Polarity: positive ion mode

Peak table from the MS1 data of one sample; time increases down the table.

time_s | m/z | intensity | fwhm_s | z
1064 | 684.587 | 1.6e2 | 5 | -
1064 | 459.350 | 1.5e2 | 5 | -
1064 | 648.623 | 1.4e2 | 8 | -
1064 | 525.497 | 1.4e2 | 17 | -
1064 | 453.403 | 1.4e2 | 7 | -
1064 | 437.368 | 1.3e2 | 15 | -
1064 | 511.481 | 1.3e2 | 13 | -
1064 | 607.570 | 1.3e2 | 5 | -
1064 | 686.552 | 1.3e2 | 8 | -
1064 | 273.162 | 1.3e2 | 6 | -
1064 | 411.352 | 1.2e2 | 9 | -
1064 | 462.381 | 9.9e1 | 4 | -
1064 | 678.669 | 8.2e1 | 6 | -
1064 | 651.643 | 6.2e1 | 5 | -
1065 | 613.515 | 1.6e2 | 8 | -
1065 | 409.344 | 1.6e2 | 4 | -
1065 | 443.327 | 1.5e2 | 8 | -
1065 | 629.519 | 1.4e2 | 20 | -
1065 | 497.463 | 1.1e2 | 6 | -
1065 | 676.653 | 1.0e2 | 4 | -
1065 | 462.385 | 1.0e2 | 5 | -
1065 | 422.348 | 9.8e1 | 4 | -
1065 | 512.502 | 9.6e1 | 7 | -
1065 | 741.623 | 6.5e1 | 8 | -
1065 | 426.379 | 5.8e1 | 5 | -
1065 | 215.121 | 5.7e1 | 13 | -
1065 | 338.334 | 5.4e1 | 7 | -
1065 | 700.211 | 4.6e1 | 3 | -
1065 | 555.454 | 1.5e2 | 3 | -
1065 | 417.310 | 1.5e2 | 5 | -
1065 | 701.564 | 1.4e2 | 4 | -
1065 | 581.560 | 1.2e2 | 8 | -
1065 | 637.526 | 1.1e2 | 4 | -
1065 | 728.604 | 1.0e2 | 4 | -
1065 | 708.579 | 1.0e2 | 4 | -
1065 | 427.391 | 6.7e1 | 7 | -
1066 | 645.541 | 1.5e2 | 5 | -
1066 | 518.447 | 1.5e2 | 5 | -
1066 | 627.523 | 1.4e2 | 19 | -
1066 | 397.339 | 1.4e2 | 4 | 1
1066 | 439.383 | 1.4e2 | 16 | -
1066 | 526.523 | 1.3e2 | 12 | -
1066 | 483.446 | 1.2e2 | 5 | -
1066 | 539.426 | 1.1e2 | 4 | -
1066 | 446.336 | 9.7e1 | 3 | -
1066 | 511.392 | 9.7e1 | 7 | -
1066 | 457.339 | 9.5e1 | 7 | -
1066 | 448.369 | 8.0e1 | 8 | -
1066 | 610.181 | 7.8e1 | 16 | -
1066 | 740.645 | 7.0e1 | 2 | -
1066 | 743.610 | 6.5e1 | 3 | -
1066 | 322.287 | 6.5e1 | 9 | -
1066 | 995.820 | 5.2e1 | 7 | -
1066 | 584.601 | 4.9e1 | 5 | -
1066 | 438.377 | 1.5e2 | 12 | -
1066 | 656.552 | 1.5e2 | 3 | -
1066 | 424.359 | 1.3e2 | 21 | -
1066 | 660.626 | 1.1e2 | 3 | -
1066 | 408.341 | 1.0e2 | 8 | -
1066 | 711.597 | 8.6e1 | 7 | -
1066 | 485.817 | 6.9e1 | 3 | -
1066 | 403.296 | 6.4e1 | 3 | -
1066 | 291.245 | 5.5e1 | 6 | -
1067 | 449.372 | 1.6e2 | 16 | -
1067 | 366.314 | 1.4e2 | 13 | -
1067 | 650.643 | 1.2e2 | 4 | -
1067 | 929.761 | 4.4e1 | 6 | -
1067 | 525.849 | 1.4e2 | 4 | -
1067 | 670.582 | 1.4e2 | 3 | -
1067 | 504.830 | 1.1e2 | 5 | -
1068 | 523.847 | 1.1e2 | 19 | -
1068 | 716.564 | 1.0e2 | 4 | -
1069 | 115.966 | 1.3e2 | 2 | -
1069 | 108.964 | 7.9e1 | 3 | -
1070 | 463.798 | 6.8e1 | 4 | -
1070 | 135.927 | 5.6e1 | 3 | -
1070 | 176.954 | 1.6e2 | 3 | -
1071 | 284.829 | 1.0e2 | 3 | -
1071 | 175.958 | 5.2e1 | 2 | -
1071 | 170.962 | 8.3e1 | 3 | -
1071 | 148.932 | 7.5e1 | 3 | -
1071 | 267.836 | 5.0e1 | 3 | -
1071 | 129.935 | 4.8e1 | 4 | -
1072 | 286.832 | 8.0e1 | 3 | -
1072 | 137.966 | 5.4e1 | 5 | -
1072 | 300.886 | 1.4e2 | 2 | -
1072 | 130.008 | 1.0e2 | 11 | -
1072 | 199.983 | 7.2e1 | 5 | -
1072 | 163.990 | 5.5e1 | 8 | -
1072 | 165.982 | 5.5e1 | 3 | -
1072 | 195.992 | 5.5e1 | 5 | -
1072 | 306.856 | 5.4e1 | 5 | -
1072 | 336.872 | 5.1e1 | 4 | -
1072 | 398.758 | 4.6e1 | 7 | -
1072 | 410.758 | 3.4e1 | 3 | -
1072 | 178.990 | 3.3e1 | 5 | -
1073 | 241.880 | 1.4e2 | 8 | -
1073 | 158.002 | 1.2e2 | 13 | -
1073 | 302.858 | 9.3e1 | 2 | -
1073 | 110.519 | 6.9e1 | 12 | -
